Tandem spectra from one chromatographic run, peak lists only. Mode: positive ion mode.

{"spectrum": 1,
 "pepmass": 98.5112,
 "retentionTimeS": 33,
 "data": [[87.004, 100], [96.009, 98], [95.010, 16], [77.996, 11], [86.007, 7], [88.956, 6], [96.997, 5], [88.871, 3]]}

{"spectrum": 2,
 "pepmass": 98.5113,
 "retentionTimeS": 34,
 "data": [[87.003, 100], [96.008, 72], [77.997, 9], [86.003, 7], [90.948, 7]]}

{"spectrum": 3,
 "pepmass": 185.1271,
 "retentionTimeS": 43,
 "data": [[185.129, 100], [140.106, 27], [114.962, 18], [120.940, 15], [130.066, 15], [84.075, 13], [161.977, 13], [142.964, 12], [159.971, 12], [74.951, 12], [113.966, 12], [127.892, 12], [162.004, 12], [173.081, 11], [105.929, 10], [157.976, 10], [84.959, 10], [173.208, 10], [93.070, 9], [127.092, 9], [135.945, 9], [160.024, 9], [163.116, 9], [144.025, 8], [91.946, 8], [156.118, 7], [172.796, 7], [116.940, 6]]}

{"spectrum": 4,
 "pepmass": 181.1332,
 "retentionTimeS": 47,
 "data": [[159.969, 100], [181.132, 64], [141.957, 64], [153.135, 32], [113.964, 31], [148.972, 19], [164.069, 18], [158.969, 16], [97.967, 14], [112.951, 13], [124.030, 13], [177.981, 12], [157.971, 12], [106.997, 11], [165.096, 11], [135.102, 10], [138.104, 9], [138.080, 8], [165.060, 8], [121.082, 8], [150.088, 8], [85.076, 7], [145.929, 7], [100.946, 6], [178.110, 6], [162.164, 6], [127.113, 5], [130.970, 4]]}

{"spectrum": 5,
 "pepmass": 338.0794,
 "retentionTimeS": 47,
 "data": [[315.067, 100], [331.124, 74], [271.075, 28], [141.995, 22], [197.066, 21], [178.977, 19], [316.064, 19], [158.057, 19], [334.096, 19], [201.010, 17], [211.139, 17], [285.126, 16], [297.132, 16], [281.047, 15], [81.072, 15], [153.042, 15], [313.074, 15], [84.951, 14], [254.058, 14], [185.985, 13], [198.003, 13], [257.094, 13], [285.055, 13], [194.980, 13], [226.214, 13], [239.047, 13], [202.098, 12], [258.002, 12]]}

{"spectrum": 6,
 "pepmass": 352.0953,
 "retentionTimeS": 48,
 "data": [[329.077, 100], [330.079, 31], [193.134, 23], [181.130, 17], [209.129, 17], [269.048, 16], [263.048, 14], [253.062, 12], [244.305, 12], [285.049, 11], [311.064, 11], [332.129, 11], [167.027, 11], [189.096, 11], [307.120, 11], [145.047, 9], [222.985, 9], [249.069, 9], [350.110, 9], [257.998, 9], [281.036, 9], [331.122, 9], [257.066, 9], [84.960, 8], [197.000, 8], [229.033, 8], [249.020, 8], [192.915, 8]]}

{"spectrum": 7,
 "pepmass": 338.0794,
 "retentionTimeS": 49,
 "data": [[315.063, 100], [331.118, 57], [271.072, 21], [316.054, 18], [84.958, 18], [267.040, 17], [197.000, 16], [169.955, 15], [245.029, 14], [332.118, 13], [179.919, 13], [235.036, 13], [317.102, 13], [134.954, 12], [222.060, 12], [102.960, 12], [173.024, 12], [299.095, 12], [167.115, 11], [169.135, 11], [269.052, 11], [97.103, 11], [318.097, 11], [76.928, 10], [158.972, 10], [292.986, 10], [317.077, 10], [154.118, 10]]}

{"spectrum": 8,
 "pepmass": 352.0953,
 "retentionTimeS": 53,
 "data": [[329.079, 100], [330.078, 21], [285.087, 18], [265.027, 12], [344.193, 11], [331.102, 9], [151.054, 9], [347.085, 9], [210.946, 8], [156.989, 8], [208.997, 8], [135.003, 7], [181.111, 7], [243.014, 7], [283.064, 7], [172.080, 7], [153.068, 7], [203.032, 6], [326.921, 6], [149.025, 6], [253.004, 6], [254.094, 6], [256.026, 6], [303.121, 6], [168.921, 6], [181.131, 6], [311.080, 6], [305.138, 6]]}

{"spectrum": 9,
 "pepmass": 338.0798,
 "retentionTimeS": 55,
 "data": [[315.066, 100], [331.115, 72], [84.960, 51], [271.074, 36], [272.077, 24], [303.125, 22], [313.110, 22], [97.068, 17], [102.968, 15], [245.027, 14], [287.077, 14], [177.028, 14], [282.273, 14], [276.133, 13], [294.850, 13], [179.011, 12], [200.024, 12], [271.101, 12], [111.117, 12], [179.120, 12], [285.112, 12], [160.001, 11], [224.997, 11], [293.090, 11], [184.965, 11], [209.042, 11], [236.044, 11], [106.942, 10]]}

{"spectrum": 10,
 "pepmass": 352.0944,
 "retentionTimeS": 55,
 "data": [[329.077, 100], [141.990, 16], [187.013, 15], [128.962, 14], [299.099, 14], [197.009, 13], [225.993, 13], [268.034, 13], [330.084, 13], [116.964, 13], [284.831, 13], [108.958, 12], [327.071, 11], [143.990, 10], [257.975, 10], [341.085, 10], [299.029, 9], [312.066, 9], [166.991, 9], [171.969, 9], [239.035, 9], [289.042, 9], [299.067, 9], [221.947, 9], [144.954, 8], [189.971, 8], [314.103, 8], [253.086, 7]]}

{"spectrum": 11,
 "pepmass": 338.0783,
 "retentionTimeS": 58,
 "data": [[315.064, 100], [331.120, 55], [271.080, 25], [332.117, 24], [84.959, 22], [313.109, 20], [155.963, 19], [313.094, 17], [314.058, 17], [332.236, 17], [226.110, 16], [208.950, 16], [316.070, 15], [206.994, 14], [114.980, 14], [171.963, 14], [122.059, 13], [288.919, 13], [249.025, 12], [314.975, 12], [317.874, 12], [102.970, 11], [127.952, 11], [139.122, 11], [216.993, 11], [288.887, 11], [314.879, 11], [125.049, 11]]}

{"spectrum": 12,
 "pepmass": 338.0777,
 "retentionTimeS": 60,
 "data": [[315.061, 100], [331.123, 40], [313.108, 18], [271.074, 16], [316.073, 16], [172.000, 11], [246.060, 10], [169.981, 10], [297.059, 9], [332.127, 9], [295.101, 9], [317.045, 9], [171.968, 9], [287.108, 8], [267.064, 8], [265.016, 8], [237.102, 7], [239.041, 7], [241.062, 7], [211.997, 7], [270.004, 7], [277.003, 7], [227.012, 6], [269.078, 6], [285.120, 6], [317.071, 6], [90.947, 6], [181.009, 6]]}

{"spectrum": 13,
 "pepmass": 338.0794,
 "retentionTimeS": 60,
 "data": [[315.063, 100], [331.117, 34], [317.092, 30], [167.114, 30], [109.075, 22], [303.129, 21], [179.118, 20], [155.972, 18], [313.103, 18], [188.034, 16], [267.106, 15], [198.021, 15], [319.053, 14], [166.113, 12], [90.946, 12], [113.970, 12], [249.928, 12], [201.050, 11], [277.042, 11], [313.068, 11], [335.051, 11], [134.975, 10], [181.950, 10], [289.103, 10], [117.958, 10], [257.972, 10], [314.077, 10], [323.168, 10]]}

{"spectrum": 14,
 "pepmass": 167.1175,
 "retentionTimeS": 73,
 "data": [[167.115, 100], [84.957, 47], [139.104, 20], [149.108, 19], [139.128, 16], [126.969, 15], [133.076, 12], [85.026, 11], [134.082, 11], [121.081, 10], [149.063, 10], [117.092, 9], [125.091, 9], [148.071, 9], [151.071, 8], [137.949, 7], [122.960, 7], [127.034, 7], [140.946, 5]]}

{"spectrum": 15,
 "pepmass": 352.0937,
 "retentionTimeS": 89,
 "data": [[329.080, 100], [229.031, 19], [263.040, 18], [243.002, 18], [209.002, 16], [191.043, 13], [289.115, 11], [327.085, 11], [271.064, 11], [225.037, 10], [122.089, 10], [169.992, 10], [226.011, 10], [193.089, 9], [263.097, 9], [181.145, 9], [283.060, 8], [154.991, 8], [117.958, 8], [124.955, 8], [140.982, 8], [175.083, 8], [193.124, 8], [303.997, 8], [309.145, 8], [313.064, 8], [124.073, 7], [141.957, 7]]}

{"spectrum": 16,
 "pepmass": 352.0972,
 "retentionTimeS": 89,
 "data": [[329.080, 100], [311.069, 17], [84.958, 14], [187.011, 11], [330.087, 10], [195.029, 9], [287.036, 9], [164.082, 8], [285.090, 8], [276.032, 8], [347.118, 7], [253.004, 7], [298.049, 6], [327.087, 6], [145.026, 6], [74.921, 6], [241.025, 6], [285.050, 6], [295.024, 6], [327.135, 5], [181.128, 5], [227.001, 5], [280.156, 5], [193.135, 5], [165.064, 5], [166.025, 5], [185.981, 5], [237.072, 5]]}

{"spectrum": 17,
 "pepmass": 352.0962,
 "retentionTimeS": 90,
 "data": [[329.078, 100], [181.135, 28], [193.136, 27], [285.084, 22], [84.956, 18], [174.904, 16], [211.015, 16], [145.984, 14], [331.124, 14], [129.068, 13], [197.059, 13], [182.136, 13], [193.110, 12], [331.161, 12], [187.997, 12], [313.004, 11], [331.097, 11], [164.987, 11], [167.137, 11], [185.002, 11], [257.980, 11], [276.999, 11], [332.329, 11], [253.022, 10], [327.085, 10], [330.084, 10], [128.953, 10], [140.154, 10]]}

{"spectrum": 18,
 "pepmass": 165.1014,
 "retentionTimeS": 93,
 "data": [[165.104, 100], [84.961, 47], [139.123, 22], [143.996, 15], [140.984, 15], [123.043, 12], [123.094, 12], [118.933, 11], [122.096, 11], [120.979, 9], [122.057, 9], [125.068, 9], [84.899, 9], [105.028, 9], [108.044, 9], [102.965, 8], [162.004, 8], [136.950, 7], [124.084, 7], [136.110, 6], [118.963, 6], [135.090, 5], [145.918, 5]]}

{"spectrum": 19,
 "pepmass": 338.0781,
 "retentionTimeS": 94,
 "data": [[315.062, 100], [331.124, 48], [331.096, 24], [287.077, 22], [243.007, 20], [300.092, 18], [313.107, 17], [211.155, 16], [297.044, 16], [304.125, 15], [271.060, 15], [125.073, 14], [185.124, 12], [167.968, 12], [285.118, 12], [169.989, 11], [151.034, 11], [193.065, 11], [224.988, 10], [252.981, 10], [332.107, 9], [333.135, 9], [102.957, 9], [285.052, 9], [318.916, 9], [168.998, 9], [104.961, 8], [186.032, 8]]}

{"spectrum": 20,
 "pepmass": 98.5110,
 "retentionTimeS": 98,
 "data": [[96.008, 100], [87.002, 62], [81.998, 18], [77.995, 14], [90.947, 12], [88.948, 7], [94.995, 5]]}

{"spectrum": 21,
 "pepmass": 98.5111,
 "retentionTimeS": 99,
 "data": [[87.002, 100], [96.009, 59], [90.948, 15], [97.007, 13], [88.023, 9]]}

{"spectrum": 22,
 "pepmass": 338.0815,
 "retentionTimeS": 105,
 "data": [[315.067, 100], [331.117, 56], [167.116, 32], [303.125, 22], [313.107, 21], [186.007, 16], [253.070, 14], [241.027, 13], [128.964, 12], [316.066, 12], [112.080, 12], [303.051, 12], [244.014, 11], [271.062, 11], [289.048, 11], [189.042, 10], [84.958, 10], [170.945, 9], [288.052, 9], [288.134, 9], [317.109, 9], [117.960, 9], [207.019, 9], [238.050, 9], [297.048, 9], [332.120, 9], [184.007, 8], [250.018, 8]]}

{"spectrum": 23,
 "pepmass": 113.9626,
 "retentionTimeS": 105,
 "data": [[113.962, 100], [90.948, 68], [100.943, 24], [108.956, 10], [91.947, 6], [92.948, 6], [97.013, 6]]}

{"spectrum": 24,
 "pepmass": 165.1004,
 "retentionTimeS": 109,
 "data": [[165.102, 100], [139.122, 30], [84.961, 25], [122.085, 25], [143.996, 23], [162.000, 21], [84.951, 20], [136.943, 15], [135.081, 14], [145.074, 13], [154.968, 13], [106.941, 12], [119.035, 12], [132.065, 12], [118.034, 11], [125.986, 11], [131.972, 10], [138.991, 10], [136.094, 10], [135.095, 9], [128.932, 8], [147.114, 8], [134.082, 8], [144.926, 7], [131.062, 5], [133.060, 5], [147.085, 5]]}

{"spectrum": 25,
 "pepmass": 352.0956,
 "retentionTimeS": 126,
 "data": [[329.077, 100], [243.008, 26], [286.089, 23], [311.051, 19], [287.035, 16], [313.103, 16], [267.075, 14], [211.143, 14], [330.088, 13], [331.108, 13], [311.083, 12], [128.986, 11], [209.095, 11], [90.948, 10], [213.018, 10], [282.062, 10], [291.015, 10], [299.068, 10], [281.057, 10], [350.203, 10], [151.091, 9], [153.963, 9], [181.129, 9], [219.015, 9], [283.076, 9], [294.987, 9], [168.968, 9], [198.064, 9]]}

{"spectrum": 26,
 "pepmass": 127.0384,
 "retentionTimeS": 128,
 "data": [[127.037, 100], [84.958, 16], [109.029, 12], [85.064, 7], [113.957, 7], [120.977, 7], [85.971, 6], [108.037, 6], [107.011, 6]]}

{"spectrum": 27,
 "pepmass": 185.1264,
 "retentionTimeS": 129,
 "data": [[185.126, 100], [133.978, 24], [142.958, 21], [161.075, 18], [160.066, 17], [141.953, 16], [167.055, 15], [160.967, 14], [131.039, 14], [91.946, 11], [108.957, 11], [84.957, 11], [179.975, 10], [160.952, 10], [181.127, 9], [129.066, 9], [132.941, 9], [145.925, 9], [116.973, 8], [157.136, 8], [181.953, 8], [163.939, 6], [161.964, 5]]}

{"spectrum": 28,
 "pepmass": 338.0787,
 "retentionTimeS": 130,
 "data": [[315.060, 100], [331.115, 49], [313.072, 22], [84.956, 19], [313.108, 18], [149.013, 17], [303.115, 16], [267.109, 15], [127.056, 14], [285.111, 13], [297.052, 13], [304.137, 13], [217.030, 12], [313.146, 12], [153.064, 11], [131.968, 11], [271.069, 11], [167.118, 10], [239.024, 10], [166.959, 9], [179.023, 9], [245.023, 9], [124.053, 9], [186.966, 9], [244.094, 9], [314.106, 9], [316.067, 9], [318.072, 9]]}

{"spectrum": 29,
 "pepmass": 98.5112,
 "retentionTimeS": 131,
 "data": [[96.009, 100], [87.003, 47], [95.006, 17], [81.937, 17], [95.993, 14], [95.975, 5]]}

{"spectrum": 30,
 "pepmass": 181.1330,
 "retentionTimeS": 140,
 "data": [[113.962, 100], [181.132, 54], [159.969, 48], [141.959, 45], [123.095, 22], [153.136, 18], [94.085, 16], [131.970, 16], [137.030, 15], [164.076, 14], [130.998, 14], [124.050, 12], [166.075, 12], [110.059, 12], [136.953, 12], [102.971, 11], [177.983, 11], [121.074, 11], [136.072, 11], [97.977, 10], [158.046, 10], [169.049, 10], [163.088, 9], [129.957, 9], [131.947, 9], [90.938, 9], [97.026, 9], [85.073, 8]]}

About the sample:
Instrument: maXis 4G
Run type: blank
Title: AMG Bloom Attack
Tags: bacteria, cultures, bloom
